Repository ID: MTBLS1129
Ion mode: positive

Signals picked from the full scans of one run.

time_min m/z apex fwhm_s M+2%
6.29 505.275 7.6e3 2 -
6.29 739.904 5.5e3 2 -
6.29 486.299 1.9e4 3 -
6.29 752.941 7.7e3 3 -
6.29 472.768 7.0e3 3 -
6.29 647.438 6.9e3 3 -
6.29 463.765 5.5e3 2 -
6.29 474.749 4.3e3 3 -
6.30 987.567 4.6e4 2 -
6.30 482.737 1.0e4 3 -
6.30 993.119 7.9e3 2 -
6.30 971.593 7.4e3 2 28
6.30 792.431 5.7e3 1 -
6.30 760.928 4.2e3 2 -
6.31 289.177 1.8e4 4 -
6.31 177.957 1.4e4 4 -
6.31 374.188 1.0e4 4 -
6.31 499.581 1.0e4 2 -
6.31 450.352 8.8e3 3 -
6.31 503.280 8.6e3 3 -
6.31 291.617 5.5e3 3 -
6.31 685.391 5.2e3 3 -
6.31 730.403 4.5e3 3 -
6.31 260.658 4.4e3 4 -
6.31 564.771 4.3e3 3 -
6.31 515.545 3.8e4 2 -
6.31 356.529 3.8e4 3 -
6.31 184.074 3.8e4 4 -
6.31 280.170 3.7e4 4 -
6.31 524.299 3.4e4 3 -
6.31 499.206 3.2e4 2 -
6.31 754.988 3.1e4 2 -
6.31 991.989 2.2e4 2 -
6.31 259.658 1.9e4 4 -
6.31 502.103 1.8e4 2 -
6.31 366.336 1.5e4 3 -
6.31 525.298 1.4e4 3 -
6.31 269.160 1.3e4 3 -
6.31 517.313 1.2e4 3 -
6.31 565.783 1.1e4 3 -
